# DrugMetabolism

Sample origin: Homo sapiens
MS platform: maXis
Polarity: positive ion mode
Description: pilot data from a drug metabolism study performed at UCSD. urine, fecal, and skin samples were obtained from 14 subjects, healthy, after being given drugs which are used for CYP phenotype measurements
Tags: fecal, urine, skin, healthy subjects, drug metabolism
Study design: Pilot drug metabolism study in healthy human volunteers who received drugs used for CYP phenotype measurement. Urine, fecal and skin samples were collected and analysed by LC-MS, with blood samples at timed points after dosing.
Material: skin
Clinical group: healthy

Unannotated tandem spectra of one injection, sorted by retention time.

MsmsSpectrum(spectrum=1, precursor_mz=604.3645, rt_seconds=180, peakList={602.3326: 13, 601.8684: 13, 601.3190: 18, 593.8427: 9, 365.1977: 11, 365.1337: 11, 351.2117: 10, 351.1788: 10, 337.1111: 9, 335.1818: 14, 309.1866: 11, 287.1825: 13, 277.1061: 15, 265.1636: 22, 243.1487: 21, 221.1371: 36, 199.1247: 36, 188.1069: 10, 178.1135: 11, 177.1095: 69, 155.0991: 12, 146.0906: 12, 144.0709: 9, 133.0819: 100, 124.0772: 22, 102.0649: 15, 89.0551: 56, 80.0504: 9})

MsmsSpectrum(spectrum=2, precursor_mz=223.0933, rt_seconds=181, peakList={223.0950: 100, 207.1383: 5, 205.1240: 9, 201.0403: 4, 200.9809: 4, 199.0782: 5, 198.0170: 4, 189.1330: 4, 186.9947: 4, 184.0884: 6, 183.2168: 3, 183.0640: 3, 182.0953: 5, 176.1026: 5, 168.0592: 3, 166.0857: 4, 165.0882: 6, 158.0771: 5, 149.0891: 4, 141.0848: 4, 137.0902: 4, 134.0539: 4, 127.0736: 4, 126.0482: 3, 123.0378: 4, 121.0903: 4, 105.0196: 4, 95.0442: 4})

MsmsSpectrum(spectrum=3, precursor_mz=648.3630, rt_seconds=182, peakList={648.3621: 100, 646.3523: 4, 645.8848: 9, 645.3520: 4, 637.8865: 4, 637.3696: 5, 451.1576: 3, 445.1969: 3, 367.2082: 3, 365.1899: 4, 365.1368: 4, 363.2163: 3, 351.2130: 3, 351.1747: 4, 338.1043: 3, 337.1071: 30, 333.1656: 3, 309.1766: 4, 305.1353: 3, 277.1038: 3, 199.1210: 3, 177.1102: 4, 168.1059: 4, 166.0917: 3, 144.0710: 3, 134.0868: 3, 133.0844: 3, 89.0557: 3})

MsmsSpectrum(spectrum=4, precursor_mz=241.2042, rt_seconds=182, peakList={241.2050: 100, 225.1446: 5, 224.1301: 7, 222.1519: 5, 222.1149: 7, 207.1161: 10, 205.1479: 5, 205.1228: 9, 198.1210: 5, 189.0874: 7, 187.9767: 5, 181.1314: 7, 181.1168: 6, 179.0674: 5, 173.0744: 5, 165.1302: 10, 163.1271: 8, 158.9780: 5, 151.1099: 8, 134.0945: 5, 125.0912: 8, 125.0409: 5, 123.1139: 25, 121.0688: 5, 119.0945: 6, 107.0445: 4, 95.0787: 6, 84.0704: 5})

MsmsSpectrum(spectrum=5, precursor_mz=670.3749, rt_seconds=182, peakList={670.3743: 100, 668.3949: 7, 667.8962: 6, 667.3621: 8, 660.3898: 2, 659.8847: 2, 659.3812: 3, 539.0019: 2, 534.6903: 2, 383.2069: 2, 371.2007: 2, 357.2037: 2, 351.1973: 2, 349.2020: 2, 327.9679: 2, 326.1955: 2, 325.1645: 3, 321.1688: 2, 283.1726: 2, 254.1499: 2, 252.8148: 2, 232.1255: 2, 221.1199: 2, 177.1141: 2, 165.0855: 2, 153.0876: 2, 144.0748: 4, 113.0530: 2})

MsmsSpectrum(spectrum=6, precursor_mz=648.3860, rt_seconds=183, peakList={646.3839: 7, 645.3466: 7, 624.7281: 6, 611.3364: 6, 377.1896: 6, 351.2095: 8, 347.2083: 6, 338.1083: 10, 337.1033: 100, 335.1794: 5, 309.2089: 6, 265.1579: 7, 243.1556: 15, 239.1507: 7, 235.1029: 7, 221.1371: 21, 212.1345: 8, 188.1014: 6, 177.1093: 21, 173.0918: 6, 155.0957: 5, 143.0675: 9, 134.0833: 12, 133.0809: 34, 102.0616: 10, 89.0553: 30, 87.0401: 7, 81.0279: 8})

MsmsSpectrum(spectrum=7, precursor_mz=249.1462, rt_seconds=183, peakList={249.1453: 100, 237.1031: 1, 232.0978: 1, 231.1250: 1, 230.0385: 1, 229.1163: 1, 228.0995: 1, 227.1091: 1, 225.0396: 1, 221.0878: 1, 220.1780: 1, 215.1517: 1, 211.0797: 1, 209.0834: 1, 207.0988: 1, 205.1057: 1, 197.0266: 1, 191.1048: 1, 189.1580: 1, 163.0737: 1, 129.0470: 1, 123.1133: 1, 121.0964: 1, 113.0543: 1, 105.0655: 1, 105.0230: 1, 99.0756: 1, 84.0751: 1})

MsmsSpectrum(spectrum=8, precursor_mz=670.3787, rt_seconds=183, peakList={670.3768: 100, 668.3941: 5, 667.9020: 19, 667.4045: 5, 667.3497: 10, 659.3842: 5, 583.3715: 5, 483.2539: 6, 417.2551: 5, 354.2052: 5, 353.2145: 6, 265.8321: 5, 265.1605: 9, 261.1149: 5, 249.1266: 5, 243.1462: 11, 221.1334: 10, 199.1214: 5, 181.0473: 7, 177.1105: 16, 168.1040: 5, 166.0895: 6, 155.0968: 7, 149.0928: 5, 148.0491: 5, 133.0824: 32, 121.0640: 6, 89.0544: 22})

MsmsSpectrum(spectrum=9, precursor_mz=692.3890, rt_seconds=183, peakList={692.3868: 100, 690.4040: 6, 689.9036: 12, 689.3454: 3, 465.2616: 3, 405.2386: 3, 395.2058: 3, 391.2076: 4, 379.2125: 4, 377.1934: 4, 367.2081: 3, 365.1993: 4, 363.2163: 3, 351.2144: 7, 351.1777: 3, 349.1997: 3, 335.1909: 3, 313.1893: 3, 265.1429: 3, 257.1637: 3, 249.1463: 3, 210.1195: 4, 177.0989: 4, 165.0912: 4, 157.0937: 3, 151.0809: 2, 133.0825: 3, 83.0446: 4})

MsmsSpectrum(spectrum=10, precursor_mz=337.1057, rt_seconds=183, peakList={337.1050: 100, 335.1814: 17, 330.1589: 1, 321.2159: 1, 319.1811: 2, 305.1324: 1, 301.1860: 1, 281.1556: 1, 277.1396: 2, 256.1501: 1, 250.1847: 1, 246.0262: 1, 232.1303: 1, 225.1105: 1, 221.0921: 1, 217.1178: 1, 215.0912: 1, 213.1183: 1, 205.0841: 1, 199.0895: 1, 183.0932: 1, 179.0819: 1, 163.0760: 1, 159.0791: 1, 158.1126: 1, 140.1026: 1, 136.0847: 2, 115.0620: 1})

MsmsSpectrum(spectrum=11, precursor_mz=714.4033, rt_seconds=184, peakList={714.4000: 100, 712.4235: 6, 712.3470: 3, 711.9332: 7, 711.8998: 7, 711.3831: 4, 711.2968: 3, 618.0710: 3, 511.3094: 3, 457.1828: 3, 437.2629: 3, 389.1913: 3, 351.2180: 3, 342.1942: 3, 298.1652: 3, 297.1770: 4, 297.1546: 3, 287.1621: 4, 281.1763: 3, 232.1315: 3, 221.1327: 3, 193.1243: 3, 188.1035: 3, 183.1129: 3, 177.1086: 4, 167.0781: 3, 144.0750: 3, 99.0414: 4})

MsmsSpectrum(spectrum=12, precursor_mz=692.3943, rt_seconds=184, peakList={692.3882: 100, 689.9056: 8, 681.3853: 9, 672.6493: 9, 523.3032: 10, 497.1477: 9, 449.2069: 8, 423.1703: 10, 421.2377: 17, 379.2074: 11, 365.1928: 10, 352.2320: 8, 349.1910: 9, 349.1561: 10, 321.1686: 8, 265.1519: 9, 243.1462: 13, 221.1377: 16, 193.1205: 8, 177.1091: 26, 165.0848: 9, 141.0890: 8, 133.0838: 12, 131.0863: 15, 125.0566: 8, 89.0553: 22, 87.0383: 8, 83.0452: 9})

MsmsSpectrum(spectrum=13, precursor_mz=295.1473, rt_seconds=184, peakList={295.1514: 100, 293.2108: 4, 293.1722: 15, 293.1369: 3, 285.1364: 3, 281.9989: 3, 279.2066: 4, 279.1558: 3, 277.1823: 5, 263.1046: 3, 260.1249: 3, 241.1832: 3, 241.1241: 3, 226.1066: 4, 218.1156: 3, 209.1114: 5, 206.1022: 3, 185.1349: 3, 183.0968: 5, 171.1147: 5, 166.0533: 3, 157.1054: 4, 149.0941: 7, 139.1094: 3, 125.0981: 4, 121.0588: 4, 99.0406: 3, 81.0634: 3})

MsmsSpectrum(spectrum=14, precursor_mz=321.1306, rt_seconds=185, peakList={321.1308: 100, 319.1817: 3, 319.1537: 6, 319.1194: 4, 319.0446: 2, 305.2084: 2, 305.1745: 2, 303.1775: 2, 275.1534: 1, 247.0972: 1, 246.9819: 1, 234.0982: 1, 233.1117: 1, 227.1060: 1, 221.0891: 1, 214.0795: 1, 209.0787: 1, 209.0253: 2, 206.1569: 1, 201.0998: 1, 195.0969: 3, 183.0831: 2, 166.0725: 1, 157.0997: 1, 137.0905: 1, 123.0526: 1, 109.0947: 1, 107.0483: 1})

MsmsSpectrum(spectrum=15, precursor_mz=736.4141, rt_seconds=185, peakList={736.4180: 100, 734.4340: 9, 733.9329: 7, 682.1765: 5, 645.1598: 5, 615.8595: 6, 421.2440: 6, 421.2123: 4, 408.2530: 5, 407.1988: 5, 395.2097: 5, 391.2090: 9, 391.1723: 10, 379.2088: 7, 355.2102: 5, 349.2010: 7, 317.1779: 6, 311.1941: 9, 293.1780: 5, 223.1371: 7, 221.1369: 7, 197.1218: 6, 181.0982: 5, 167.1046: 5, 144.0732: 7, 141.0917: 5, 133.0752: 5, 119.0839: 5})

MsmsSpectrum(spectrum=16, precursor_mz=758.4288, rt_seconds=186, peakList={758.4271: 100, 756.4527: 12, 725.9247: 10, 608.3877: 8, 563.9639: 8, 435.2233: 9, 427.2612: 7, 405.2226: 8, 399.1968: 9, 397.2156: 9, 385.2470: 9, 351.2177: 9, 347.2059: 7, 337.1051: 7, 335.1801: 9, 317.1802: 7, 274.1648: 7, 272.1703: 11, 235.1087: 8, 193.1209: 9, 177.1080: 9, 175.1121: 9, 167.0785: 9, 149.0947: 9, 133.0842: 13, 131.0787: 9, 125.0563: 12, 81.0275: 12})

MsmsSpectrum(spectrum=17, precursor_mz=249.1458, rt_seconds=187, peakList={249.1461: 100, 247.0727: 3, 241.1308: 1, 238.0709: 1, 236.0940: 1, 230.1058: 2, 216.1053: 1, 213.0913: 1, 203.0685: 1, 189.1253: 1, 182.0640: 2, 173.0963: 1, 171.0645: 1, 166.0721: 1, 158.9756: 1, 157.0689: 1, 151.1078: 1, 151.0752: 1, 147.1116: 1, 138.0962: 1, 130.0719: 1, 125.0933: 1, 119.0830: 1, 107.0861: 1, 105.0496: 2, 102.0294: 1, 99.0769: 1, 95.0465: 1})

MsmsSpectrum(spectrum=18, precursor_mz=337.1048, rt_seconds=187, peakList={337.1062: 100, 335.1828: 11, 335.1527: 3, 328.1548: 1, 321.1642: 1, 319.1901: 1, 307.1833: 1, 303.1659: 1, 298.1112: 1, 291.1534: 1, 283.1834: 1, 268.1072: 1, 237.1126: 1, 232.1183: 1, 219.1315: 1, 209.0618: 1, 207.1016: 1, 203.0998: 1, 197.0148: 1, 179.1068: 1, 177.1302: 1, 150.0900: 1, 137.1265: 1, 137.0948: 1, 121.0372: 1, 115.0081: 1, 111.0774: 1, 95.0803: 1})

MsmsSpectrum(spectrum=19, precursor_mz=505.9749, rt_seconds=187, peakList={504.2649: 13, 503.9292: 11, 503.2992: 17, 503.2498: 38, 502.7451: 18, 379.1635: 12, 317.1366: 16, 307.1692: 11, 295.1544: 23, 283.1458: 12, 280.1715: 20, 279.1539: 11, 269.1512: 13, 267.1604: 13, 265.1471: 12, 249.1453: 12, 233.0852: 11, 221.1430: 12, 177.1096: 80, 166.0845: 14, 163.1121: 11, 155.0984: 27, 133.0813: 100, 124.0788: 71, 111.0694: 17, 102.0649: 36, 89.0553: 76, 80.0499: 19})

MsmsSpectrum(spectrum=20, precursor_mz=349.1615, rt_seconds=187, peakList={349.1628: 100, 347.4178: 6, 347.1843: 46, 347.1483: 19, 333.2047: 8, 331.1211: 7, 320.1724: 6, 313.1679: 6, 312.1497: 6, 297.1323: 5, 292.1264: 6, 275.1924: 8, 269.1011: 5, 267.1555: 11, 267.1192: 7, 261.1498: 5, 261.0722: 7, 251.1329: 6, 225.1478: 11, 211.1323: 7, 189.1244: 5, 182.0782: 5, 147.1143: 6, 131.0678: 6, 120.0489: 6, 113.0509: 6, 109.0659: 7, 95.0413: 6})

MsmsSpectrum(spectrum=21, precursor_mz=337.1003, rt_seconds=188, peakList={337.1049: 100, 335.2321: 2, 335.1839: 16, 335.1450: 6, 326.1109: 1, 325.0243: 1, 321.1744: 1, 284.1413: 1, 283.0998: 1, 283.0596: 1, 275.1902: 1, 268.0839: 1, 263.0815: 1, 262.1108: 1, 257.2242: 1, 245.1177: 1, 237.1111: 1, 231.1067: 1, 230.1124: 1, 221.1013: 1, 207.1180: 1, 195.0068: 1, 193.1198: 1, 187.1237: 1, 167.1021: 1, 133.0862: 1, 111.1113: 1, 111.0815: 1})

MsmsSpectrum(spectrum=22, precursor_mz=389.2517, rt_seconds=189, peakList={389.2507: 100, 387.2355: 4, 387.1778: 5, 387.1371: 2, 371.2191: 2, 370.1605: 3, 369.1292: 2, 359.1362: 2, 356.1776: 2, 338.2194: 3, 333.2092: 2, 289.1451: 2, 281.9828: 2, 279.1205: 2, 261.1100: 2, 233.0779: 2, 209.0902: 2, 183.1345: 2, 183.0972: 3, 181.0452: 2, 178.1336: 2, 178.0793: 2, 168.0650: 2, 167.0625: 4, 157.1022: 2, 143.1073: 2, 125.0920: 3, 125.0726: 2})

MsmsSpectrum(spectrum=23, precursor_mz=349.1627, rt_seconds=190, peakList={349.1617: 100, 347.2891: 3, 347.1771: 6, 333.2007: 5, 331.1794: 2, 328.0723: 3, 326.1501: 2, 320.0934: 2, 311.1962: 2, 304.0960: 2, 301.1330: 2, 297.1535: 2, 294.2143: 2, 287.1245: 2, 274.2900: 2, 249.1694: 2, 247.1092: 2, 223.1382: 2, 222.1028: 2, 212.0844: 2, 209.0844: 3, 207.0960: 4, 193.1577: 2, 183.1006: 2, 109.0613: 2, 107.0811: 2, 101.0609: 2, 100.0491: 2})

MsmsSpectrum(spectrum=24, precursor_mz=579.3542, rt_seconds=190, peakList={579.3536: 100, 577.3324: 70, 535.7858: 10, 505.2545: 9, 458.7586: 9, 425.2261: 10, 398.1850: 9, 368.2260: 10, 367.1746: 12, 366.1375: 34, 350.2019: 10, 339.1837: 10, 337.1896: 12, 337.1074: 31, 267.1579: 15, 207.0660: 10, 199.1282: 14, 197.0751: 10, 191.0704: 27, 181.0440: 9, 177.1120: 25, 165.0686: 9, 155.1002: 15, 148.0460: 9, 144.0747: 10, 124.0789: 9, 93.0655: 11, 89.0550: 20})

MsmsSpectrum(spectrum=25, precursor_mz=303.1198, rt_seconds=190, peakList={303.1228: 100, 301.1388: 9, 301.1115: 5, 295.1404: 6, 287.1182: 4, 281.0600: 8, 269.2114: 4, 267.1926: 8, 264.0508: 5, 261.1457: 4, 246.1451: 4, 227.1765: 7, 217.0549: 5, 215.0744: 6, 203.9288: 5, 199.0803: 5, 174.0945: 6, 168.1016: 4, 167.1059: 6, 165.0890: 5, 159.0728: 8, 155.0826: 4, 151.0363: 5, 147.0457: 6, 137.0514: 6, 135.0837: 4, 97.0605: 4, 83.0727: 5})

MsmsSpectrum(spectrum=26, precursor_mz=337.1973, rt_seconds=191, peakList={337.1992: 100, 335.1832: 8, 334.1623: 1, 321.1666: 1, 309.1720: 1, 279.2108: 1, 271.0976: 1, 250.1363: 1, 249.1692: 1, 235.1362: 1, 233.0296: 1, 221.1115: 1, 207.1332: 1, 207.1043: 1, 203.0022: 1, 201.1246: 1, 197.1186: 1, 175.1486: 1, 167.1099: 1, 167.0284: 1, 163.0715: 1, 161.1270: 1, 153.0915: 1, 149.0547: 1, 133.0962: 1, 125.0560: 1, 105.0281: 1, 99.0385: 2})

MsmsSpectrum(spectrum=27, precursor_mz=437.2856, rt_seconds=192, peakList={437.2875: 55, 435.2354: 100, 429.0686: 4, 401.2294: 3, 383.1520: 3, 377.2290: 3, 377.1833: 3, 358.3483: 3, 345.2104: 3, 321.1768: 3, 319.1524: 5, 316.1268: 3, 273.1108: 3, 267.1164: 4, 267.0602: 3, 239.1230: 4, 225.1170: 5, 209.1141: 4, 197.2016: 3, 179.1063: 3, 173.9718: 3, 167.0992: 4, 163.1087: 3, 163.0732: 5, 157.0513: 3, 145.0996: 4, 97.0594: 3, 81.0630: 3})

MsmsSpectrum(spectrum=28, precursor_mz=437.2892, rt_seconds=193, peakList={437.2883: 95, 435.2352: 100, 435.0930: 3, 419.2381: 4, 417.2450: 6, 399.2594: 3, 399.1399: 6, 380.2186: 3, 377.2354: 5, 307.1512: 3, 303.1130: 3, 283.0320: 8, 267.1613: 4, 265.1428: 8, 265.1003: 5, 265.0182: 3, 251.1256: 3, 217.1459: 5, 209.1150: 4, 195.0964: 5, 191.0693: 5, 183.1005: 5, 166.0865: 3, 165.0946: 3, 160.9935: 3, 124.0369: 4, 107.0821: 4, 97.0603: 5})

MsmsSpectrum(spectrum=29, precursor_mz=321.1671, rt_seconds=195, peakList={321.1685: 100, 319.1880: 16, 319.1518: 25, 306.2132: 4, 305.1758: 6, 303.1575: 5, 301.1094: 4, 263.1856: 3, 261.1106: 9, 256.1753: 3, 245.0864: 4, 231.7470: 3, 227.1294: 4, 219.1391: 4, 212.0719: 4, 207.0757: 4, 204.0691: 7, 203.0647: 21, 197.0838: 3, 183.1434: 3, 165.0879: 5, 155.1025: 3, 149.0508: 3, 133.0998: 3, 129.0578: 5, 126.0990: 3, 123.0363: 3, 95.0682: 3})

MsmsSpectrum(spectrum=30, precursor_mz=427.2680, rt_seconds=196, peakList={427.2675: 100, 425.2182: 24, 417.0112: 5, 391.2710: 4, 391.2477: 5, 371.2423: 4, 351.2178: 4, 349.1997: 8, 309.1609: 4, 283.1588: 4, 273.1022: 5, 226.0924: 4, 223.1451: 5, 217.1568: 6, 208.1456: 4, 203.0997: 4, 183.1412: 4, 183.0997: 4, 181.1154: 4, 167.0751: 4, 155.1043: 5, 137.0958: 5, 135.0776: 8, 127.1085: 6, 127.0705: 6, 109.0598: 5, 99.0767: 7, 79.0477: 5})

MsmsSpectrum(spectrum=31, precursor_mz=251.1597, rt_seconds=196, peakList={251.1598: 100, 239.0394: 3, 235.1905: 3, 234.1575: 3, 233.1543: 6, 233.1149: 7, 233.0901: 5, 218.1203: 3, 217.1562: 3, 213.1102: 5, 212.9147: 2, 209.0716: 3, 207.1678: 3, 205.1210: 3, 199.0657: 3, 193.1151: 3, 192.0879: 3, 191.0997: 2, 187.0749: 3, 177.1595: 2, 173.0117: 3, 166.1584: 3, 163.1472: 3, 151.0600: 2, 149.0894: 6, 123.1122: 3, 111.0647: 2, 108.0291: 3})

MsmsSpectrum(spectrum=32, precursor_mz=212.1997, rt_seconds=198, peakList={212.2006: 78, 208.0629: 4, 193.1575: 15, 176.1538: 4, 175.1469: 34, 155.1456: 4, 154.1269: 4, 153.1254: 8, 153.0877: 5, 150.0598: 6, 149.0576: 100, 141.0872: 8, 140.0705: 3, 136.1164: 7, 135.1131: 35, 133.0985: 19, 125.0916: 7, 123.1134: 9, 111.0711: 4, 107.0804: 8, 106.0311: 4, 105.0288: 32, 99.0387: 26, 97.0634: 4, 95.0811: 4, 93.0652: 5, 85.0612: 3, 83.0808: 6})

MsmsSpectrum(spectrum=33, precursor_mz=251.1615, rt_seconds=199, peakList={251.1614: 100, 249.1483: 8, 244.1251: 3, 242.1113: 3, 235.1611: 2, 233.1454: 9, 232.1072: 2, 231.0969: 3, 231.0521: 3, 229.0878: 3, 225.0926: 4, 223.0658: 2, 217.0710: 3, 215.1751: 3, 207.0524: 2, 206.1137: 2, 197.0112: 3, 192.1922: 2, 191.1084: 3, 180.0835: 3, 149.0960: 2, 145.0828: 3, 142.9974: 3, 142.0694: 3, 141.0887: 3, 109.0991: 3, 99.0779: 2, 94.0461: 3})

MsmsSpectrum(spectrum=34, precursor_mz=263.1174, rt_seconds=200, peakList={263.1176: 24, 261.1100: 100, 205.0902: 2})

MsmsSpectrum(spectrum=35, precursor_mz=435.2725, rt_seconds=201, peakList={435.2692: 100, 433.2552: 36, 433.2244: 32, 418.2494: 3, 403.2048: 3, 401.2167: 5, 381.2386: 3, 378.2032: 3, 377.2272: 7, 335.1884: 4, 327.2021: 3, 319.1535: 7, 293.1279: 3, 283.2072: 3, 277.1386: 3, 275.1499: 3, 262.1283: 4, 237.1234: 3, 235.0946: 3, 233.0774: 3, 216.1045: 3, 211.0982: 3, 191.1016: 3, 183.0985: 3, 149.0361: 2, 145.0967: 3, 105.0662: 2, 95.0836: 3})

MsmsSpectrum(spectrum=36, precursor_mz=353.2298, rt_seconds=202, peakList={353.2303: 100, 351.2144: 10, 351.1782: 4, 337.1950: 1, 337.1541: 1, 333.2135: 1, 319.1861: 1, 316.1980: 2, 293.1601: 1, 253.0180: 1, 247.1697: 2, 242.1671: 1, 241.0875: 1, 237.1458: 1, 233.1009: 1, 225.1033: 1, 224.1290: 1, 210.9567: 1, 209.1207: 1, 208.1518: 1, 201.1629: 1, 167.1022: 2, 165.0842: 2, 151.0722: 1, 143.0869: 1, 133.0976: 1, 101.0556: 1, 97.0044: 1})

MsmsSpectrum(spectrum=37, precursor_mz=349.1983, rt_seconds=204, peakList={349.1986: 100, 347.1903: 4, 347.1471: 16, 333.2125: 1, 331.1907: 1, 330.1622: 1, 305.1630: 1, 295.2190: 1, 291.1623: 1, 277.2178: 1, 269.1065: 2, 268.1328: 1, 265.2208: 1, 258.1008: 1, 253.1957: 1, 249.1314: 1, 244.0819: 1, 229.1098: 1, 202.0873: 1, 195.1378: 1, 195.1012: 2, 173.1107: 2, 167.1000: 1, 165.1228: 3, 151.1096: 1, 143.1026: 1, 141.1206: 1, 125.0652: 1})

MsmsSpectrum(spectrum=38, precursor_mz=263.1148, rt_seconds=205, peakList={263.1169: 25, 261.1088: 100})

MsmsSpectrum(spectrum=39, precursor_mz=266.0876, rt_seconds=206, peakList={254.0205: 12, 253.0154: 100, 251.0251: 15, 250.1620: 7, 249.1844: 9, 231.1861: 6, 212.9832: 15, 208.0336: 14, 208.0123: 8, 205.0233: 6, 203.1807: 8, 200.9828: 17, 196.9576: 9, 194.9751: 13, 182.9691: 10, 175.0715: 5, 163.1094: 6, 163.0720: 27, 160.9700: 7, 149.1038: 7, 144.0752: 7, 142.1280: 6, 141.0471: 8, 135.1124: 10, 117.0844: 6, 106.0318: 10, 105.0272: 31, 95.0776: 9})

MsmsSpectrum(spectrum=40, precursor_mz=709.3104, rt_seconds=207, peakList={707.3801: 11, 665.3107: 4, 649.3427: 5, 577.7989: 8, 473.2009: 5, 472.2576: 4, 472.1992: 12, 471.1914: 100, 470.2768: 5, 432.9524: 4, 425.0460: 4, 407.2483: 5, 405.2385: 4, 397.2304: 5, 373.7206: 4, 365.1325: 12, 363.8975: 4, 348.1688: 4, 347.6519: 5, 339.1922: 4, 335.2024: 5, 310.1699: 5, 301.0997: 4, 287.1623: 5, 239.1312: 5, 227.1440: 4, 185.1278: 4, 142.0821: 5})

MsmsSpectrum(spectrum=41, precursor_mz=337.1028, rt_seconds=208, peakList={337.1045: 100, 335.2191: 11, 335.1815: 6, 335.1368: 2, 330.1346: 1, 319.1972: 1, 319.1549: 1, 317.2083: 2, 311.0791: 1, 304.1388: 1, 267.1579: 1, 255.1560: 1, 239.1481: 1, 237.0717: 1, 231.0721: 1, 218.1203: 1, 213.0791: 1, 207.0939: 1, 195.1011: 1, 189.1589: 2, 181.0805: 1, 157.0997: 1, 150.0703: 1, 143.1024: 2, 141.1220: 1, 140.1115: 1, 131.0850: 1, 93.0708: 1})

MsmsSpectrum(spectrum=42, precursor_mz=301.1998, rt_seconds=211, peakList={301.1962: 100, 292.1500: 8, 289.1552: 8, 284.2346: 9, 283.1934: 6, 268.1548: 12, 263.0776: 16, 261.0688: 14, 258.0410: 11, 253.1053: 10, 249.1808: 6, 246.1534: 8, 229.0386: 7, 224.0517: 6, 197.1031: 7, 197.0189: 9, 161.0972: 7, 156.1036: 7, 155.1204: 8, 151.0699: 7, 139.1109: 9, 139.0554: 6, 138.1292: 6, 130.1196: 7, 125.0555: 6, 123.0408: 13, 109.0947: 9, 81.0631: 9})

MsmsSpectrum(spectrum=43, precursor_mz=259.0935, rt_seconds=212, peakList={259.0938: 100, 141.0919: 1})

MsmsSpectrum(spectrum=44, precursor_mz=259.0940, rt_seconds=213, peakList={259.0936: 100, 137.0527: 1})

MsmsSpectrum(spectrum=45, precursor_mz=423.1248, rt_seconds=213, peakList={423.1286: 11, 421.2555: 100, 421.2211: 46, 420.2581: 16, 409.2199: 14, 407.2396: 13, 393.2182: 12, 389.2322: 10, 387.2410: 11, 385.1821: 9, 368.7271: 11, 352.1295: 10, 287.0197: 14, 285.0244: 45, 284.6921: 12, 267.1560: 29, 262.1444: 11, 261.1529: 14, 249.1398: 10, 229.1636: 10, 228.1171: 9, 209.1143: 17, 179.1057: 15, 161.0597: 16, 153.0897: 10, 139.1091: 11, 137.0964: 10, 125.0920: 15})

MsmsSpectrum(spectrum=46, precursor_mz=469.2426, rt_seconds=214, peakList={469.2404: 100, 467.2639: 61, 467.2297: 35, 466.2787: 18, 451.2581: 11, 435.3090: 9, 392.6692: 9, 328.1890: 10, 325.1619: 10, 305.1515: 11, 303.1978: 9, 281.1447: 9, 267.1555: 10, 261.1114: 31, 259.0889: 22, 233.0744: 27, 207.1003: 14, 189.1145: 16, 185.1146: 13, 181.1197: 8, 171.1166: 9, 151.1144: 10, 143.1033: 9, 133.1133: 9, 127.1097: 9, 125.0952: 10, 123.0778: 12, 99.0432: 8})

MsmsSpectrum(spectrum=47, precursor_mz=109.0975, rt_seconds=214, peakList={109.0975: 100, 86.9999: 7, 81.0646: 5, 79.0480: 8})

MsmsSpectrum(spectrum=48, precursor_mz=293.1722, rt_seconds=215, peakList={293.1718: 100, 291.2017: 7, 291.1573: 4, 277.1906: 4, 253.1163: 5, 247.2047: 4, 236.1401: 4, 235.1273: 31, 233.0846: 4, 201.0416: 4, 195.1087: 5, 191.0563: 5, 190.1440: 4, 184.1108: 8, 183.0989: 28, 181.0840: 4, 177.0895: 9, 176.0927: 4, 169.0826: 4, 166.0867: 4, 152.0759: 4, 151.0739: 5, 135.0757: 5, 124.0363: 6, 123.0387: 43, 111.0762: 7, 95.0453: 5, 93.0652: 7})

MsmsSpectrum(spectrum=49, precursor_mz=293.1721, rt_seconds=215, peakList={293.1709: 100, 291.1518: 5, 287.1159: 7, 277.2173: 12, 277.1855: 4, 277.1722: 4, 276.1681: 4, 275.1988: 13, 260.2078: 5, 236.1352: 6, 235.1247: 30, 218.1073: 6, 209.1193: 5, 190.0752: 4, 187.1086: 5, 183.0981: 14, 180.9910: 4, 177.1265: 7, 177.0854: 15, 165.0891: 4, 151.1086: 12, 151.0780: 6, 149.0927: 6, 123.0391: 55, 111.0760: 14, 99.0399: 5, 93.0640: 6, 85.1005: 4})

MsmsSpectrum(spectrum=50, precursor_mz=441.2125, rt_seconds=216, peakList={441.2066: 19, 439.2748: 23, 439.2283: 100, 439.1810: 12, 425.2567: 15, 381.2194: 14, 367.0787: 13, 321.1665: 13, 313.1362: 14, 312.1254: 99, 294.1182: 29, 280.1524: 18, 279.1046: 14, 267.1244: 14, 264.1564: 18, 264.1406: 12, 262.1470: 13, 233.0852: 22, 217.1418: 20, 207.1338: 13, 205.1211: 15, 202.1557: 12, 191.1111: 15, 163.1130: 15, 161.0439: 15, 158.0036: 15, 156.0095: 38, 147.1131: 14})

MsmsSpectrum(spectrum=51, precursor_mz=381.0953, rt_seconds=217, peakList={381.0956: 100, 379.2986: 12, 379.2077: 61, 363.2513: 8, 363.2214: 12, 362.2061: 11, 361.2332: 9, 361.2056: 8, 319.1870: 8, 295.1830: 9, 289.1786: 9, 267.0932: 8, 254.0992: 10, 245.1349: 8, 240.1718: 8, 233.0770: 30, 229.0846: 9, 224.1111: 7, 223.1688: 9, 221.1530: 8, 205.1193: 8, 165.1266: 10, 149.1300: 8, 141.0724: 8, 133.0832: 8, 123.0750: 10, 107.0828: 9, 93.0636: 10})
